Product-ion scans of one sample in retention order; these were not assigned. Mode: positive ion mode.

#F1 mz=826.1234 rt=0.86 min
msms <- data.frame(mz = c(624.0378, 623.0349, 622.0297, 540.0071, 249.0586, 205.1001, 189.0729, 188.0697, 146.0599),
  intensity = c(4, 18, 100, 3, 3, 9, 3, 28, 3))

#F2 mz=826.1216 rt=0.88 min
msms <- data.frame(mz = c(623.0339, 622.0295, 558.0137, 540.0041, 249.0587, 205.0961, 189.0706, 188.0717, 146.0617),
  intensity = c(11, 100, 3, 3, 3, 9, 6, 23, 2))

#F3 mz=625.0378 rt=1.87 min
msms <- data.frame(mz = c(623.0321, 622.0285, 558.0153, 541.0079, 540.0059, 477.9906, 475.9957, 455.9869, 415.9722, 413.9743, 393.9687),
  intensity = c(36, 100, 8, 3, 14, 5, 3, 3, 3, 2, 5))

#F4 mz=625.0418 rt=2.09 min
msms <- data.frame(mz = c(623.0327, 622.0287, 558.0171, 541.0067, 540.0061, 477.9928, 475.9943, 455.9883, 415.9704, 413.9753, 393.9714, 331.9528),
  intensity = c(33, 100, 4, 3, 14, 5, 4, 4, 2, 2, 4, 2))

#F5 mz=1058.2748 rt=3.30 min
msms <- data.frame(mz = c(1058.2878, 1056.2631, 1039.2560, 1038.2734, 934.0009, 883.4136, 878.2159, 877.2187, 876.1970, 829.5309, 780.9502, 745.1453, 736.1656, 733.1950, 716.1719, 715.1619, 714.1440, 657.4643, 570.1058, 556.0964, 553.0977, 552.0856, 527.1763, 441.3224, 410.0571, 409.0552, 408.0537, 407.9851, 391.0544, 390.0514, 228.9811, 183.0791, 131.0623, 81.0341),
  intensity = c(24, 25, 4, 7, 5, 4, 7, 12, 35, 4, 5, 4, 4, 4, 7, 9, 37, 4, 8, 5, 13, 26, 4, 5, 14, 27, 100, 6, 7, 12, 4, 4, 5, 5))

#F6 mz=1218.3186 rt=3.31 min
msms <- data.frame(mz = c(1218.3275, 1200.2921, 1057.2550, 1041.2731, 1040.2518, 1039.2638, 1038.2625, 946.6159, 927.3823, 878.2226, 877.1968, 876.4801, 876.2047, 858.1841, 840.1823, 717.1420, 716.1530, 715.2434, 715.1549, 714.3339, 714.2614, 714.1494, 696.1387, 675.2834, 553.0979, 553.0442, 552.0898, 535.0914, 534.0858, 409.0824, 408.0511, 391.0453, 390.0412, 365.1321, 337.1049, 275.0799),
  intensity = c(38, 9, 3, 3, 5, 5, 14, 3, 3, 10, 22, 3, 70, 6, 3, 4, 15, 3, 47, 3, 3, 100, 8, 3, 6, 3, 19, 5, 26, 3, 15, 8, 34, 4, 3, 3))

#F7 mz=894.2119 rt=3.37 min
msms <- data.frame(mz = c(894.2105, 876.2051, 715.1475, 714.1487, 553.1072, 552.0919, 410.0530, 409.0575, 408.0535, 391.0590, 390.0432, 375.0685, 374.0690, 349.0898, 348.0857),
  intensity = c(26, 5, 4, 12, 3, 17, 6, 19, 100, 2, 9, 3, 3, 4, 16))

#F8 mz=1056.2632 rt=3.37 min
msms <- data.frame(mz = c(1056.2618, 1040.2754, 1039.2604, 1038.2623, 878.2111, 877.2037, 876.2031, 858.1898, 716.1508, 715.1495, 714.1488, 696.1359, 570.1055, 553.0974, 552.0994, 535.0814, 534.0850, 474.0627, 409.0577, 408.0544, 391.0449, 390.0420, 374.0637, 348.0883),
  intensity = c(60, 2, 4, 5, 4, 10, 36, 3, 7, 31, 100, 8, 3, 6, 21, 5, 26, 2, 2, 13, 9, 28, 2, 2))

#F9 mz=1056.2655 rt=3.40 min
msms <- data.frame(mz = c(1056.2637, 1038.2579, 896.2017, 879.2007, 878.2324, 877.1979, 876.2065, 874.9831, 859.1923, 858.1846, 840.2064, 820.8529, 717.1547, 716.1600, 715.1486, 714.1509, 714.0865, 696.1544, 644.0115, 640.4908, 591.5929, 553.1045, 552.1030, 541.8987, 535.0898, 534.0876, 408.0500, 392.0372, 391.0460, 390.0460, 374.0674, 363.1144, 348.0802, 269.0740, 241.0663, 140.0702),
  intensity = c(50, 6, 5, 3, 8, 15, 25, 3, 4, 5, 5, 4, 6, 14, 42, 100, 4, 5, 3, 3, 3, 8, 34, 3, 8, 44, 17, 7, 14, 56, 4, 3, 4, 3, 3, 3))

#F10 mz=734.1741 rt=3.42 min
msms <- data.frame(mz = c(734.1721, 553.0910, 552.0953, 410.0539, 409.0550, 408.0530, 391.0591, 390.0403, 374.0663, 350.0881, 349.0895, 348.0854),
  intensity = c(14, 3, 7, 8, 16, 100, 2, 14, 11, 2, 7, 31))

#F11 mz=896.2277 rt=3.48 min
msms <- data.frame(mz = c(896.2309, 852.2313, 833.9496, 795.0862, 765.0475, 717.1479, 716.1559, 715.1509, 714.1501, 714.0715, 706.0029, 697.1334, 696.1400, 651.2311, 644.0125, 553.0955, 552.0966, 536.0936, 535.0895, 534.0814, 530.4307, 522.7657, 517.4673, 484.0150, 474.0679, 410.0573, 408.0525, 393.0537, 392.0515, 391.0448, 390.0404, 375.0709, 374.0654, 358.8720, 348.0848, 80.9483),
  intensity = c(72, 5, 5, 5, 5, 10, 13, 33, 100, 5, 4, 5, 9, 5, 10, 14, 54, 8, 17, 67, 5, 5, 6, 4, 9, 5, 27, 6, 11, 14, 83, 5, 11, 5, 17, 6))

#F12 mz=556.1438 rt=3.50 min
msms <- data.frame(mz = c(556.1479, 554.1271, 536.2468, 535.2672, 479.1987, 456.0449, 452.3675, 440.1989, 394.0766, 393.1945, 393.0755, 392.0768, 390.0466, 384.9023, 375.0703, 374.0647, 368.8894, 359.0416, 350.0953, 349.0857, 348.0860, 337.0209, 327.8852, 311.0846, 306.9342, 301.0540, 298.1690, 269.0020, 267.0011, 255.0354, 253.1776, 189.0447, 139.0287),
  intensity = c(29, 3, 3, 2, 3, 2, 2, 3, 2, 3, 15, 100, 6, 3, 11, 24, 2, 2, 3, 12, 34, 2, 3, 2, 3, 2, 3, 2, 2, 4, 2, 2, 3))

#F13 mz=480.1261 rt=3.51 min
msms <- data.frame(mz = c(480.1311, 462.1322, 428.8908, 420.1149, 405.2744, 391.0994, 390.0959, 386.9356, 374.0667, 361.0868, 349.0833, 349.0028, 348.0813, 339.1202, 326.9473, 304.0830, 287.1235, 279.0896, 263.8344, 247.0931, 233.0727, 193.0659, 165.0858, 142.8995, 111.0750),
  intensity = c(100, 6, 6, 11, 5, 11, 22, 5, 11, 5, 6, 5, 18, 5, 5, 8, 6, 5, 5, 6, 5, 5, 6, 5, 5))

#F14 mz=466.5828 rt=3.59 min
msms <- data.frame(mz = c(427.2017, 423.0793, 420.0943, 394.9929, 392.0389, 391.0471, 390.0438, 375.0715, 366.1612, 359.0711, 356.9513, 351.9809, 339.0581, 316.9612, 314.2669, 287.2101, 285.1733, 275.0407, 273.1853, 266.8849, 262.0288, 261.0306, 239.0410, 234.9805, 226.1934, 221.0366, 219.0199, 195.0179, 183.9824, 183.0926, 182.9960, 158.9961, 142.0830, 131.0876, 110.0725),
  intensity = c(6, 7, 6, 5, 6, 21, 100, 5, 6, 5, 6, 7, 6, 6, 5, 7, 6, 9, 6, 7, 9, 12, 6, 5, 5, 6, 6, 7, 5, 6, 8, 12, 5, 5, 7))

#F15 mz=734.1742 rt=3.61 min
msms <- data.frame(mz = c(734.1759, 553.0995, 552.0983, 536.0901, 535.0908, 534.0842, 474.0659, 410.0531, 409.0618, 408.0537, 392.0393, 391.0443, 390.0427, 374.0668, 348.0849),
  intensity = c(34, 6, 20, 2, 5, 24, 3, 2, 5, 29, 6, 22, 100, 10, 13))

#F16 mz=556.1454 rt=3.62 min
msms <- data.frame(mz = c(556.1439, 554.1324, 536.0942, 497.7867, 494.1042, 467.9859, 457.5580, 440.1053, 438.1714, 434.0920, 418.9041, 393.1804, 393.0792, 392.0775, 390.0416, 387.1557, 378.8389, 377.0697, 375.0642, 374.0647, 365.1028, 349.0896, 348.0873, 346.1170, 293.2584, 279.1555, 269.9045, 266.0734, 255.9763, 239.0490, 227.1340, 204.0702, 112.0765),
  intensity = c(100, 15, 5, 5, 5, 6, 5, 5, 5, 5, 5, 6, 18, 68, 17, 5, 7, 5, 24, 70, 6, 10, 47, 6, 6, 5, 7, 6, 5, 5, 5, 5, 7))

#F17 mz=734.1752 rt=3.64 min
msms <- data.frame(mz = c(734.1799, 732.1682, 714.1536, 625.2993, 622.0352, 616.2834, 554.1047, 553.1018, 552.1684, 552.0956, 534.1686, 534.0879, 529.1251, 509.7476, 410.0556, 409.0601, 408.1931, 408.0542, 393.0862, 392.0526, 391.0466, 390.0440, 376.0663, 375.0688, 374.0651, 356.8467, 350.0944, 349.1267, 349.0893, 348.0840, 293.1193, 233.0844, 230.1062, 135.0023, 112.0644, 99.0432),
  intensity = c(39, 4, 8, 3, 4, 4, 3, 7, 3, 34, 3, 11, 3, 3, 12, 26, 3, 100, 4, 6, 12, 91, 4, 7, 36, 4, 9, 3, 6, 24, 3, 3, 3, 4, 3, 4))

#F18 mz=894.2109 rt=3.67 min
msms <- data.frame(mz = c(894.2097, 888.3207, 877.2305, 876.1955, 787.1642, 738.7667, 718.1641, 717.1404, 715.1605, 714.1484, 703.3104, 700.7571, 698.1403, 696.1431, 658.6317, 614.1915, 562.9772, 554.0933, 553.6571, 553.1020, 552.2234, 552.0939, 544.2640, 539.9987, 508.1374, 453.7281, 409.0519, 408.0548, 392.0715, 391.0445, 390.0422, 374.0414, 360.9070, 332.2007, 180.1008, 176.0704),
  intensity = c(73, 9, 10, 9, 5, 6, 9, 8, 42, 72, 6, 6, 6, 11, 6, 6, 6, 27, 6, 47, 6, 100, 7, 7, 6, 6, 5, 19, 6, 11, 52, 8, 6, 6, 7, 6))

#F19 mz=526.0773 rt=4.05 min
msms <- data.frame(mz = c(526.0811, 414.9825, 409.0642, 408.0459, 404.1586, 391.0402, 390.0435, 374.0809, 368.9341, 348.0882, 337.1191, 320.9653, 302.0803, 273.0511, 262.0601, 256.9764, 247.0831, 246.9977, 183.1166, 150.8063, 138.1244),
  intensity = c(15, 4, 5, 13, 5, 13, 100, 17, 5, 24, 5, 6, 4, 6, 5, 4, 5, 6, 4, 5, 5))

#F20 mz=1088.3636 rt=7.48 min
msms <- data.frame(mz = c(1020.4784, 941.8947, 874.9885, 740.6882, 710.7755, 645.0178, 644.0138, 643.9553, 469.3507, 468.4684, 468.3591, 467.3521, 277.1401, 256.8579, 173.0757),
  intensity = c(5, 5, 5, 5, 5, 11, 100, 8, 9, 6, 10, 94, 6, 5, 6))

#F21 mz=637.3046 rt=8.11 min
msms <- data.frame(mz = c(637.3096, 584.2463, 583.2621, 582.4788, 582.2462, 581.2451, 526.1827, 525.1819, 522.8155, 470.1289, 469.1274, 450.1581, 439.1457, 401.7852, 394.0846, 393.0868, 355.7145, 355.0304, 351.1758, 338.0302, 337.0223, 318.0204, 295.1121, 239.0507, 227.0456, 184.0745, 175.0161, 148.1187, 147.1177),
  intensity = c(24, 6, 6, 4, 37, 100, 10, 62, 5, 5, 5, 4, 5, 3, 6, 43, 5, 5, 4, 11, 46, 4, 6, 7, 4, 3, 5, 7, 8))

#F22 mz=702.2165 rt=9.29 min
msms <- data.frame(mz = c(445.1154, 431.0994, 430.0909, 429.0948, 375.0901, 373.0876, 372.1020, 371.0988, 361.0205, 359.0294, 358.0651, 357.0675, 356.0696, 355.0694, 341.0115, 303.0191, 301.0595, 300.0608, 299.0606, 297.0815, 287.0079, 285.0092, 283.0447, 281.0489, 268.9783, 266.9949, 227.0254, 226.0468, 225.0444, 224.0664, 223.0629, 209.0325, 195.0996, 167.0611, 149.0454, 140.0675),
  intensity = c(6, 8, 8, 13, 8, 16, 24, 28, 20, 60, 7, 17, 23, 100, 21, 31, 6, 23, 85, 23, 7, 41, 7, 16, 14, 10, 14, 12, 52, 15, 54, 6, 7, 16, 8, 7))

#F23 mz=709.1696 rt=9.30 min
msms <- data.frame(mz = c(709.1711, 707.1720, 705.9257, 411.2211, 375.1116, 361.0209, 358.0623, 346.3770, 312.1717, 303.0149, 302.8483, 288.0233, 285.9998, 269.1367, 261.2536, 183.0663),
  intensity = c(44, 100, 4, 4, 4, 6, 5, 4, 4, 4, 4, 5, 5, 4, 4, 5))

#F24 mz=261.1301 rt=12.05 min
msms <- data.frame(mz = c(261.1295, 204.0966, 202.1362, 202.1151, 201.0767, 190.1478, 189.1454, 184.1018, 175.1086, 173.1019, 162.0982, 161.0965, 159.0726, 148.0879, 141.0705, 138.0776, 136.0806, 135.0604, 134.1010, 123.0479, 117.0554, 111.0576, 107.0881),
  intensity = c(100, 5, 4, 6, 4, 5, 7, 10, 7, 5, 9, 8, 4, 7, 4, 4, 7, 5, 5, 7, 6, 6, 4))

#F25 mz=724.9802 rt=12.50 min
msms <- data.frame(mz = c(724.9717, 713.9502, 712.9661, 711.9619, 704.9501, 703.9654, 702.9666, 701.9630, 685.9473, 684.9478, 684.2484, 684.1749, 683.9534, 681.9619, 677.9638, 663.9459, 661.9446, 661.2538, 652.6944, 637.9540, 622.0377, 602.0245, 598.1846, 595.1738, 582.0154, 554.6086, 541.1512, 515.6843, 511.7779, 412.8756, 378.8762, 315.9151, 311.0392, 253.8970, 178.9744, 116.9723),
  intensity = c(7, 9, 9, 14, 5, 35, 14, 100, 11, 5, 3, 3, 29, 10, 5, 9, 3, 3, 3, 4, 9, 10, 3, 3, 7, 4, 3, 4, 4, 3, 3, 3, 3, 4, 3, 4))

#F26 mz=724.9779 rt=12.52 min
msms <- data.frame(mz = c(713.9606, 711.9581, 704.9632, 704.0482, 703.9557, 702.9660, 701.9575, 685.9271, 685.8533, 684.9511, 683.9531, 681.9542, 665.9534, 663.9536, 661.9566, 651.9581, 642.6262, 639.9385, 637.9401, 623.9569, 622.0282, 602.0207, 592.7574, 583.0482, 582.0198, 549.6368, 534.1591, 517.9151, 506.5778, 493.0571, 477.9850, 471.9278, 453.9140, 373.9718, 340.8029, 317.8269),
  intensity = c(9, 23, 9, 4, 52, 23, 100, 4, 3, 5, 20, 11, 4, 7, 5, 3, 3, 3, 3, 3, 4, 7, 3, 3, 4, 3, 3, 3, 4, 3, 3, 3, 3, 3, 3, 3))

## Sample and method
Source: Mus musculus
MS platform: impact
Health: colorectal cancer
Material: caecum tissue
Extract: methanol-water (1:1)
Method: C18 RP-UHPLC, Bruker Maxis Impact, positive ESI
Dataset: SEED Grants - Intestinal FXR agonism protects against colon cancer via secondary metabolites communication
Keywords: SEED Grants, Mouse, GNPS, Metabolomics
Repository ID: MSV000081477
